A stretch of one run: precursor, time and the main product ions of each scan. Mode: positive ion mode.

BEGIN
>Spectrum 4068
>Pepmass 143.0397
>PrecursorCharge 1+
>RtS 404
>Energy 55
# M/Z	I
60.987	14
74.102	10
78.998	17
84.960	22
97.008	71
109.954	12
117.909	11
120.024	74
126.099	9
131.936	11
138.034	100
END

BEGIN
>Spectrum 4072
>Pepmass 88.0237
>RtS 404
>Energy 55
# M/Z	I
70.066	100
88.022	91
END

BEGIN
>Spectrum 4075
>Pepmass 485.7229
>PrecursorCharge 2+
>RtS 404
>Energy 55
# M/Z	I
70.066	24
81.071	2
84.081	8
120.081	4
129.102	3
130.065	13
130.087	2
167.082	3
178.078	49
179.086	100
180.089	15
185.092	4
208.276	3
217.134	3
233.095	2
304.876	3
306.070	3
307.212	2
396.937	2
456.101	2
559.480	2
858.849	2
END

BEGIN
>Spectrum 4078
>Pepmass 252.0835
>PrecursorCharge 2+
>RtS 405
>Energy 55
# M/Z	I
56.966	10
58.606	7
60.841	6
84.960	6
91.055	7
105.034	8
111.092	6
120.081	11
121.085	7
130.065	5
139.087	9
178.078	89
179.086	100
180.089	9
182.093	11
224.048	7
240.066	20
258.076	10
263.082	5
281.093	20
299.103	20
327.852	6
END

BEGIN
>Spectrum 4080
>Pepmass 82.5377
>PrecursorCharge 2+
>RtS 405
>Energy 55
# M/Z	I
55.055	7
56.966	100
58.506	5
62.025	5
67.043	4
67.511	13
71.030	61
71.530	7
72.029	4
76.516	9
79.019	3
80.035	20
80.932	7
82.538	18
88.024	4
98.943	3
100.025	19
118.035	6
121.958	9
123.041	4
148.969	5
150.966	3
END

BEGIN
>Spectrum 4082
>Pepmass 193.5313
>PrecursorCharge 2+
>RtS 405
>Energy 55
# M/Z	I
56.966	17
58.066	9
63.510	5
68.342	5
84.961	12
91.055	5
105.070	6
107.050	10
107.960	100
108.962	17
116.986	5
130.066	12
135.044	54
149.060	5
160.999	5
165.070	26
203.330	5
203.339	26
304.210	5
304.876	18
310.120	5
314.508	6
END

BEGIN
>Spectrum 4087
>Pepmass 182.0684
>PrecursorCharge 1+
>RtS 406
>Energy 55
# M/Z	I
56.966	2
72.938	1
97.040	1
105.034	2
113.964	4
152.062	48
153.070	100
153.908	5
154.073	22
154.908	24
164.071	1
166.987	1
168.895	1
169.065	4
169.895	5
174.985	4
175.985	4
176.982	9
179.061	1
180.085	4
182.068	27
END

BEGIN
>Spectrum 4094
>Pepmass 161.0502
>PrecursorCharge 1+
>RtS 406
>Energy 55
# M/Z	I
78.998	2
84.960	1
97.008	7
105.071	2
118.045	1
118.065	2
120.024	9
132.081	1
136.055	4
138.034	100
161.050	15
END

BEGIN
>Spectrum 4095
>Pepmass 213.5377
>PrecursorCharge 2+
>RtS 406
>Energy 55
# M/Z	I
55.055	6
56.966	24
69.071	5
72.082	4
81.071	7
83.086	4
84.960	6
88.076	4
95.086	5
98.976	5
116.986	6
134.979	6
152.989	7
164.990	4
176.005	12
178.021	5
178.078	86
179.086	100
180.089	16
189.055	5
196.032	4
206.064	6
END

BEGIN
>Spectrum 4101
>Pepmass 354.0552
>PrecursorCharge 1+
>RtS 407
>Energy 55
# M/Z	I
81.071	1
84.081	2
178.078	5
179.086	12
180.089	2
257.039	2
275.049	2
281.060	2
303.045	5
304.872	3
313.029	5
329.060	2
331.039	100
332.043	7
345.028	1
345.054	1
354.056	14
END

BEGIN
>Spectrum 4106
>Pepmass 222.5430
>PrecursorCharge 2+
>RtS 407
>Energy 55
# M/Z	I
56.966	4
58.066	5
91.055	5
119.050	6
135.044	7
149.024	3
150.977	10
163.039	4
166.971	10
174.985	5
175.985	4
176.981	4
178.078	5
178.971	100
179.086	6
194.966	9
196.982	5
202.845	11
225.043	43
227.022	17
240.972	5
304.872	7
END

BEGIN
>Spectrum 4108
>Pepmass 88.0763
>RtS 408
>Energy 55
# M/Z	I
65.889	1
70.066	1
88.076	100
END

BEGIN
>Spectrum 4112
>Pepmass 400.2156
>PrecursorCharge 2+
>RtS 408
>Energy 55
# M/Z	I
70.066	52
71.069	5
86.097	6
107.061	2
110.072	28
113.071	9
114.055	3
114.075	3
115.059	2
116.071	18
154.061	2
156.077	2
159.077	3
178.078	29
178.134	5
179.086	100
180.089	63
181.092	9
182.056	5
203.017	6
223.155	2
304.881	3
END

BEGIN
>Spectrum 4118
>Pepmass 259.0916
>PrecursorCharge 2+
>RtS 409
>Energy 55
# M/Z	I
56.966	6
84.960	6
129.019	7
130.065	7
178.078	88
179.086	100
180.089	14
183.044	6
185.060	5
202.758	9
202.770	8
208.955	6
216.061	5
232.055	5
236.917	15
242.082	15
245.014	24
250.086	6
268.097	5
295.108	10
296.092	6
304.874	12
END

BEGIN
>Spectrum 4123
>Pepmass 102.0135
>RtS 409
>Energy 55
# M/Z	I
60.987	13
78.998	32
97.008	100
102.014	2
END

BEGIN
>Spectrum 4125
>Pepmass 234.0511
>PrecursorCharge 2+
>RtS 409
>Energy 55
# M/Z	I
56.966	14
84.960	3
97.008	3
105.034	14
120.081	22
121.084	3
134.979	5
146.979	3
152.989	6
155.940	3
164.990	4
176.005	11
178.021	8
178.078	57
179.086	100
180.089	13
194.016	3
196.032	4
203.158	6
222.011	7
240.022	3
304.863	3
END

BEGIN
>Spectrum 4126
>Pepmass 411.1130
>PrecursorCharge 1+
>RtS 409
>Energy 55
# M/Z	I
70.066	4
121.065	3
130.066	3
132.023	2
134.040	6
135.023	3
144.024	7
146.040	3
158.040	3
161.050	14
162.034	24
164.050	6
171.035	4
172.019	3
178.078	62
179.086	100
180.089	12
187.030	3
189.045	14
189.055	3
190.030	7
331.041	3
END

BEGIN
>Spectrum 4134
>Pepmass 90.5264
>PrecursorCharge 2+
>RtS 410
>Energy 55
# M/Z	I
56.966	80
65.039	18
65.872	17
65.989	18
66.004	17
66.009	18
66.015	22
67.511	22
67.926	18
68.704	19
68.953	100
74.521	17
77.568	25
81.067	19
81.094	21
81.116	18
84.502	17
92.693	19
92.888	18
99.628	17
113.964	94
131.974	26
END

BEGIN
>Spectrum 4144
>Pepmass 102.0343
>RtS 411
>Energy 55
# M/Z	I
60.987	12
78.998	32
97.008	100
99.013	1
END

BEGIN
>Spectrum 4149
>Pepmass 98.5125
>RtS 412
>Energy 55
# M/Z	I
56.943	2
56.966	100
68.953	16
70.066	4
71.952	1
72.938	6
77.958	1
79.055	1
81.070	2
87.005	2
90.948	2
END

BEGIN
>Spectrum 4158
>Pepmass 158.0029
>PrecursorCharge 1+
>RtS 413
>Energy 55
# M/Z	I
60.987	3
78.998	39
97.008	100
99.012	1
102.014	1
106.992	36
120.024	8
125.003	53
130.008	5
148.019	4
END

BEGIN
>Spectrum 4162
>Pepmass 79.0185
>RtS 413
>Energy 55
# M/Z	I
53.039	7
54.564	5
56.966	100
58.682	6
58.693	5
60.045	8
60.917	7
60.987	11
67.511	19
76.516	35
77.432	6
79.022	8
END

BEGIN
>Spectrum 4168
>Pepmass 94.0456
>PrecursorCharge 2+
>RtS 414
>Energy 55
# M/Z	I
67.055	12
71.030	10
80.932	16
81.997	9
82.929	7
91.002	80
91.055	11
91.482	6
92.000	20
102.510	26
103.508	7
104.908	10
121.958	64
123.955	25
130.958	62
132.955	23
139.969	7
148.969	100
150.966	36
166.980	9
171.985	24
173.982	7
END

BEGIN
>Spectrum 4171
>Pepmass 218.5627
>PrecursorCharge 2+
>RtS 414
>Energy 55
# M/Z	I
56.966	7
105.070	5
119.086	10
121.102	14
133.102	11
143.049	8
161.096	5
161.133	10
169.029	4
171.044	14
175.149	7
178.078	64
179.086	74
180.089	11
188.120	4
189.055	29
202.387	7
203.143	100
207.066	11
212.071	4
215.034	4
304.879	4
END

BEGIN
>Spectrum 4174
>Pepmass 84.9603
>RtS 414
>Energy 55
# M/Z	I
56.050	6
56.966	95
60.909	2
67.055	3
69.034	3
71.953	22
84.960	100
END

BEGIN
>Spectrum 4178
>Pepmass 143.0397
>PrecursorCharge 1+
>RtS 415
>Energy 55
# M/Z	I
60.987	13
69.103	8
78.998	40
84.960	14
87.035	8
97.008	90
102.013	12
106.893	10
120.024	95
138.034	100
END

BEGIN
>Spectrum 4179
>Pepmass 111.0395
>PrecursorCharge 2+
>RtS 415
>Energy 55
# M/Z	I
68.359	13
68.953	100
68.983	13
68.998	24
69.071	14
70.943	28
71.230	12
78.995	13
82.066	14
86.993	19
88.953	22
96.531	39
100.025	28
101.026	15
105.004	69
105.537	30
106.005	20
107.001	13
108.039	13
116.482	13
128.019	15
206.880	20
END

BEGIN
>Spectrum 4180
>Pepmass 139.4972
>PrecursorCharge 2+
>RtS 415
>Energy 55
# M/Z	I
50.084	10
50.556	10
56.966	11
57.071	38
61.017	12
63.330	12
65.783	10
65.802	11
68.998	17
69.034	61
71.279	10
83.050	57
93.070	15
97.065	22
98.898	17
109.065	21
115.126	10
116.967	12
116.972	11
124.089	75
174.985	100
193.232	11
END

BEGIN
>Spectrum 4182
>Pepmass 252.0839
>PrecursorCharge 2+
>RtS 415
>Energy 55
# M/Z	I
84.081	5
111.092	9
120.081	25
121.085	8
139.087	12
146.040	21
162.034	7
167.086	7
178.078	85
179.086	100
180.027	8
180.089	20
182.050	7
182.093	18
184.046	7
190.011	6
195.081	4
205.733	6
240.066	19
258.077	11
281.093	24
299.103	29
END

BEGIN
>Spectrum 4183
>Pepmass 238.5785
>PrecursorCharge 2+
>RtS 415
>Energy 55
# M/Z	I
56.966	6
84.960	4
143.049	4
167.086	3
169.029	2
171.044	9
172.006	6
178.078	69
179.086	100
180.089	10
189.055	17
202.815	3
202.826	3
207.066	6
210.092	9
212.071	2
215.035	4
232.061	4
242.082	23
260.092	9
265.097	4
304.862	3
END

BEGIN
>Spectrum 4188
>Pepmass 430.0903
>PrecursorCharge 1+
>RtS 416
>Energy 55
# M/Z	I
56.050	4
97.008	5
116.029	3
134.039	14
135.024	3
142.996	5
144.024	13
145.032	7
146.039	80
162.034	28
163.001	7
165.016	5
169.055	9
178.078	59
179.086	100
180.027	45
180.089	6
181.011	15
183.027	8
190.012	28
208.022	8
209.006	3
END

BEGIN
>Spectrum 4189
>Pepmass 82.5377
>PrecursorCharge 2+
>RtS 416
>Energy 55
# M/Z	I
55.055	10
56.966	100
58.505	5
59.522	3
60.958	4
62.025	4
67.042	3
67.511	20
71.030	70
71.530	5
72.029	6
76.516	13
79.019	6
80.035	21
82.538	20
88.024	5
94.045	3
100.025	18
118.035	4
121.958	3
123.041	4
148.969	5
END

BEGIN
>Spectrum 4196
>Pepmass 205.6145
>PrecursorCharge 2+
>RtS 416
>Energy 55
# M/Z	I
55.055	10
56.966	47
57.071	10
81.071	8
120.081	20
121.029	24
141.007	10
149.013	22
149.024	73
150.027	8
160.028	14
167.023	11
170.557	17
178.039	17
178.078	94
179.086	100
179.563	14
180.089	16
203.089	9
203.100	23
230.118	12
304.878	18
END

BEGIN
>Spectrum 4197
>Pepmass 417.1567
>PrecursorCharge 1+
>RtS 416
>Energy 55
# M/Z	I
62.930	2
63.045	1
68.087	1
70.066	3
77.101	1
81.070	2
99.045	2
110.072	6
117.898	1
122.072	5
167.094	2
177.070	2
178.078	71
179.086	100
180.089	8
187.039	1
189.055	2
205.050	2
207.838	3
265.939	2
304.873	2
END

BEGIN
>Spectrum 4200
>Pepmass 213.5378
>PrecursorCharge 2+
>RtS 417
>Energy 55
# M/Z	I
56.966	21
119.919	5
120.963	4
134.979	10
138.974	3
142.018	2
146.979	3
152.989	8
155.940	3
160.028	3
164.990	6
168.001	3
176.005	13
177.070	3
178.021	8
178.078	96
179.086	100
180.089	15
194.016	5
196.032	4
203.576	4
222.011	5
END

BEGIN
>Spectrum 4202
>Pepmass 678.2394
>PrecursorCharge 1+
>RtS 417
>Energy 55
# M/Z	I
70.066	31
121.038	8
125.142	6
157.129	9
159.825	7
178.078	57
179.086	100
180.089	22
260.739	7
262.153	9
275.780	7
279.179	17
304.874	11
390.211	7
400.490	7
403.377	7
425.203	6
638.597	8
END

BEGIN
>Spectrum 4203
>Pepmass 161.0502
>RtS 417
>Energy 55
# M/Z	I
60.987	1
78.998	2
84.960	1
91.055	1
97.008	7
118.045	1
120.024	8
136.055	4
138.034	100
139.038	1
140.039	1
152.050	1
161.050	14
END

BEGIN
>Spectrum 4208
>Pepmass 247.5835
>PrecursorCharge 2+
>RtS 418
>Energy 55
# M/Z	I
55.055	10
79.055	10
83.086	11
91.055	1
105.034	8
121.029	1
123.044	14
130.065	5
139.039	2
148.039	2
149.023	62
166.050	100
178.078	2
179.086	3
196.933	2
224.927	4
232.099	4
304.877	3
END

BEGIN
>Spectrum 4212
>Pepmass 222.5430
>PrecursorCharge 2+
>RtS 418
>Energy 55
# M/Z	I
56.966	12
58.066	6
62.860	6
66.035	6
88.285	6
91.055	9
118.042	6
119.049	11
119.798	6
135.044	11
150.976	8
166.971	11
178.078	34
178.971	100
179.086	43
180.089	14
194.966	11
205.022	21
225.043	48
227.022	14
304.867	15
316.254	6
END

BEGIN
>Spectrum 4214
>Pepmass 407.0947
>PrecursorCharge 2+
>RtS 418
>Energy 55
# M/Z	I
56.966	6
70.066	9
84.081	4
132.102	5
146.118	5
169.097	4
176.005	7
176.989	6
178.021	4
178.078	62
179.086	100
180.089	11
202.847	7
222.011	11
240.021	4
247.990	9
256.264	7
266.001	6
300.290	16
301.293	4
304.877	4
344.316	7
END

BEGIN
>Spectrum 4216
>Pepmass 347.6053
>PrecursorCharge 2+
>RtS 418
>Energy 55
# M/Z	I
81.045	2
81.071	4
84.081	3
102.092	2
123.117	2
125.082	3
145.049	2
177.070	2
178.078	56
179.086	100
180.089	9
202.107	3
211.075	3
217.068	2
229.087	2
238.086	3
254.082	2
270.112	3
272.092	10
295.144	2
315.116	4
426.148	2
END

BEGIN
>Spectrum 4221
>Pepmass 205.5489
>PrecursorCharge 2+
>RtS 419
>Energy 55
# M/Z	I
55.055	10
56.966	50
57.071	9
81.071	7
88.018	6
120.081	13
121.029	18
122.996	10
141.006	8
149.013	19
149.024	58
150.027	6
160.028	16
167.022	10
170.557	9
178.038	19
178.078	93
179.086	100
179.562	6
180.089	23
202.539	28
304.878	16
END

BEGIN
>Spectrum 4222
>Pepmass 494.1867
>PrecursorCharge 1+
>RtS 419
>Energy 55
# M/Z	I
70.066	6
71.091	2
84.082	3
105.070	3
177.070	2
178.078	67
179.086	100
180.089	14
191.025	2
194.118	4
200.098	3
211.066	2
211.924	3
217.076	3
218.108	4
228.093	22
229.076	7
244.088	7
246.103	48
272.082	4
289.733	2
421.739	2
END

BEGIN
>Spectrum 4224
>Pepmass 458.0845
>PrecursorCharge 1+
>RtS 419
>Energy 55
# M/Z	I
56.050	32
70.066	3
116.029	2
126.013	2
134.040	5
144.024	34
146.039	6
149.108	5
156.024	3
162.034	24
172.019	4
174.034	9
178.078	55
179.086	100
180.089	10
185.050	2
202.113	3
202.125	6
208.022	20
209.006	2
304.862	3
304.883	3
END

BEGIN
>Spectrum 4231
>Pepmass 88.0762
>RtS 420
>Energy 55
# M/Z	I
54.898	1
55.018	1
65.900	1
70.066	1
88.076	100
END

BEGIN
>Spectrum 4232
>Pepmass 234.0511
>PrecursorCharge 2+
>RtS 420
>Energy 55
# M/Z	I
56.966	14
105.034	10
119.919	3
120.081	2
134.979	7
146.979	3
152.990	7
155.940	3
164.989	4
165.070	8
168.000	2
170.964	2
176.005	11
178.021	9
178.078	66
179.086	100
180.089	14
194.016	4
196.032	4
202.315	2
222.011	7
240.021	2
END

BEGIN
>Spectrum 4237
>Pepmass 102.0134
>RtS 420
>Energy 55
# M/Z	I
60.987	11
78.998	33
97.008	100
102.014	2
END

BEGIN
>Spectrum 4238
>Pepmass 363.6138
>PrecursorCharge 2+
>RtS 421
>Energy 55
# M/Z	I
70.066	6
81.071	4
84.081	6
102.092	5
132.102	4
145.050	3
146.118	4
178.078	67
179.086	100
180.089	14
202.660	5
202.672	4
208.055	4
257.267	6
282.139	3
299.166	4
301.293	18
309.150	4
325.146	3
350.178	4
374.178	5
392.186	9
END

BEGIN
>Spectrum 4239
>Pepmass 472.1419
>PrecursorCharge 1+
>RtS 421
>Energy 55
# M/Z	I
56.050	4
59.946	2
70.066	4
81.070	2
84.081	2
88.022	4
97.029	3
108.073	2
177.139	2
178.078	68
179.086	100
180.089	13
203.086	3
206.083	2
263.081	5
304.873	11
340.969	2
445.352	2
END

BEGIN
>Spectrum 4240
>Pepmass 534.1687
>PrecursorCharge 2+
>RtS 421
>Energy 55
# M/Z	I
84.081	2
110.097	1
178.078	54
179.086	100
180.089	12
229.074	1
269.106	1
281.156	2
291.141	1
299.166	2
309.151	3
325.145	2
333.173	1
350.177	3
351.183	2
374.177	2
392.188	7
393.192	1
406.152	1
458.148	2
END

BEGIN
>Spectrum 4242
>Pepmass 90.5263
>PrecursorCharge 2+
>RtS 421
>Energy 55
# M/Z	I
55.863	8
56.966	52
60.982	9
63.383	9
65.926	9
67.511	11
68.556	9
68.953	100
71.382	10
71.402	8
71.911	9
72.938	21
74.855	9
76.516	25
87.005	14
88.005	15
101.599	8
113.964	96
121.558	8
131.762	11
131.975	22
144.786	10
END

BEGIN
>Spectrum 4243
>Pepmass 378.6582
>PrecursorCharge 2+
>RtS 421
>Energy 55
# M/Z	I
56.966	4
58.066	5
72.081	5
79.055	6
81.071	5
84.081	6
88.076	4
93.070	4
110.072	7
122.055	9
123.117	4
132.102	8
178.078	58
179.086	100
180.089	15
203.155	19
229.074	6
269.106	7
286.274	8
304.878	11
333.175	4
351.186	6
END

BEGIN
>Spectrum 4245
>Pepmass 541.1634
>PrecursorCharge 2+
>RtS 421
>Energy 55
# M/Z	I
84.081	1
178.078	47
179.086	100
180.089	12
211.076	3
228.103	2
229.086	2
254.082	2
270.113	1
272.092	12
290.103	2
295.109	1
304.871	2
309.124	1
315.116	3
321.124	3
339.135	2
353.097	2
364.166	2
406.177	5
426.149	7
454.126	1
END

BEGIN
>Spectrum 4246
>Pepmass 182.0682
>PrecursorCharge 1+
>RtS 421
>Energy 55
# M/Z	I
56.966	2
91.055	1
105.034	3
113.964	3
134.047	4
145.065	1
152.062	49
153.070	100
153.908	4
154.073	20
154.908	19
164.071	2
165.023	1
168.895	1
169.065	5
169.894	4
174.985	2
175.985	3
176.981	5
179.061	2
180.085	13
182.068	24
END

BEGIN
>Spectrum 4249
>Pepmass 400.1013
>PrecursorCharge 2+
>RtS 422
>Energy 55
# M/Z	I
70.066	30
71.069	6
71.249	2
86.061	2
86.097	1
110.072	3
113.071	16
114.055	8
114.075	4
115.059	3
115.087	4
116.071	4
159.077	7
160.080	3
178.078	30
179.086	87
180.089	100
181.093	8
202.108	2
203.196	6
206.033	1
304.881	3
END

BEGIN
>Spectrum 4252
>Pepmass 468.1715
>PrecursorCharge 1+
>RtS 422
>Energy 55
# M/Z	I
70.066	4
84.081	4
129.070	2
144.081	3
156.081	6
162.071	2
163.030	2
174.071	2
178.078	47
179.086	100
180.089	12
183.092	3
193.040	2
203.061	2
217.077	1
226.077	1
228.092	12
229.076	6
244.087	3
246.103	20
247.087	2
290.093	3
END

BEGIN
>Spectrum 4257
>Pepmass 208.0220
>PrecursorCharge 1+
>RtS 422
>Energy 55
# M/Z	I
97.008	6
128.029	5
134.039	6
144.024	14
145.032	23
146.039	100
153.070	7
156.974	8
158.990	5
162.034	50
169.055	12
174.985	71
178.078	8
179.086	7
180.027	8
181.011	5
181.065	12
184.969	32
185.050	5
190.011	20
198.001	7
208.022	5
END

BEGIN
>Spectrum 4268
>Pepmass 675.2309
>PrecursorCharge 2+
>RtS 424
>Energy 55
# M/Z	I
178.078	48
179.086	100
180.089	10
211.076	2
229.086	2
254.082	3
266.118	2
272.092	13
290.102	3
295.108	2
295.144	3
304.864	2
309.123	2
315.116	5
321.124	5
353.097	2
364.166	4
371.106	2
406.176	10
426.148	9
454.125	2
472.136	2
END

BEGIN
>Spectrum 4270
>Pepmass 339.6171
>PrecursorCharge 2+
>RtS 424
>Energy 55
# M/Z	I
81.071	3
84.082	4
99.044	2
112.112	5
123.117	3
145.050	2
165.070	2
177.070	2
178.078	65
179.086	100
180.089	12
194.074	2
202.107	2
240.119	2
242.082	4
254.135	2
256.115	5
266.135	2
268.151	4
280.150	3
305.146	2
323.157	2
END

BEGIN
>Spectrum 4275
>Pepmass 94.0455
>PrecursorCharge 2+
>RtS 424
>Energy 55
# M/Z	I
53.039	10
63.929	6
67.055	17
71.030	9
77.039	5
80.932	13
81.996	8
91.002	51
91.055	8
92.000	16
102.510	14
104.908	6
121.958	56
123.955	13
130.958	57
132.955	16
139.969	7
148.969	100
150.966	40
166.980	8
171.985	22
173.982	10
END

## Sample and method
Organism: Bacteroides fragilis
Instrument: Thermo Q-Exactive HF
Treatment: 13C-labelled inulin tracer
Strain: ATCC 25285
Time: 24 h
Material: microbial cells
Method: Fmoc-derivatization-LC-HRMS
This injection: sample source: Bacteroides fragilis cells
Project: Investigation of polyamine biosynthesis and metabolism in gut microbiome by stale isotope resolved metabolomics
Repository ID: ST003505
